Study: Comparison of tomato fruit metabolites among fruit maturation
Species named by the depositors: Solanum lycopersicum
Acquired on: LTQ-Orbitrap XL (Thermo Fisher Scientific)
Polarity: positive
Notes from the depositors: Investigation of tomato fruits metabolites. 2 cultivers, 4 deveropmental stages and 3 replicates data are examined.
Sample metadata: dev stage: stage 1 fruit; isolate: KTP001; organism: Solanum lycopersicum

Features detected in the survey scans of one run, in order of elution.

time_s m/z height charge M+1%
77 658.197 4.0e4 - -
77 339.092 4.0e4 - -
77 457.081 3.9e4 - -
77 224.076 3.6e4 - -
77 122.126 3.4e4 - -
78 348.070 2.3e5 - -
78 104.053 2.2e5 - -
78 423.017 1.7e5 - -
78 188.092 1.5e5 - -
78 263.087 1.3e5 - -
78 154.086 1.2e5 - -
78 152.071 1.2e5 - -
78 124.039 9.4e4 - -
78 332.134 9.2e4 - -
78 664.116 9.1e4 - -
78 137.060 9.1e4 - -
78 233.059 8.7e4 - -
78 307.083 8.6e4 - -
78 172.061 7.8e4 - -
78 578.134 6.6e4 - -
78 230.986 6.2e4 - -
78 594.115 5.4e4 - -
78 404.035 5.1e4 - -
79 199.295 1.3e5 - -
79 599.058 9.2e4 - -
79 202.180 8.4e4 - -
79 631.008 7.4e4 - -
79 578.121 6.7e4 - -
79 578.146 6.3e4 - -
79 245.138 3.2e4 - -
80 407.031 1.3e5 - -
80 615.036 1.1e5 - -
80 578.194 6.4e4 - -
80 117.055 4.8e4 - -
80 114.055 4.4e4 - -
80 113.023 3.8e4 - -
80 181.122 3.8e4 - -
80 680.032 3.7e4 - -
82 113.035 1.7e5 - -
82 212.008 7.9e4 - -
82 268.946 6.9e4 - -
82 314.144 6.4e4 - -
82 578.019 5.9e4 - -
82 577.801 5.2e4 - -
82 136.508 4.5e4 - -
82 335.074 4.1e4 - -
82 423.008 3.9e4 - -
82 794.001 3.3e4 - -
83 327.090 1.2e5 - -
83 245.077 1.1e5 - -
83 284.134 1.0e5 - -
83 176.055 8.4e4 - -
83 166.072 7.7e4 - -
83 262.998 6.6e4 - -
83 460.973 4.9e4 - -
83 105.055 4.4e4 - -
83 577.900 3.7e4 - -
84 474.218 1.2e5 - -
84 398.202 1.0e5 - -
84 312.165 8.7e4 - -
84 577.978 6.7e4 - -
84 663.845 5.8e4 - -
84 428.212 5.4e4 - -
84 318.191 5.2e4 - -
84 198.504 4.5e4 - -
84 221.092 3.7e4 - -
84 335.802 3.3e4 - -
84 332.207 3.1e4 - -
86 199.297 1.7e5 - -
86 577.919 9.3e4 - -
86 577.890 9.3e4 - -
86 577.932 8.1e4 - -
86 190.039 7.8e4 - -
86 577.952 7.2e4 - -
86 578.078 7.1e4 - -
86 578.053 6.4e4 - -
86 457.064 6.3e4 - -
86 322.107 6.2e4 - -
86 578.096 5.6e4 - -
86 294.155 5.6e4 - -
86 658.171 5.2e4 - -
86 131.750 4.4e4 - -
86 577.839 4.2e4 - -
86 199.214 4.1e4 - -
86 198.491 3.7e4 - -
86 376.233 3.2e4 - -
86 190.108 3.2e4 - -
87 327.095 9.9e4 - -
87 578.004 7.0e4 - -
87 578.215 6.5e4 - -
87 198.496 5.7e4 - -
87 319.150 5.3e4 - -
87 263.197 4.0e4 - -
87 182.095 3.5e4 - -
87 478.192 3.4e4 - -
87 236.092 3.2e4 - -
88 132.091 1.2e5 - -
88 577.908 9.7e4 - -
88 183.078 8.3e4 - -
88 188.055 6.4e4 - -
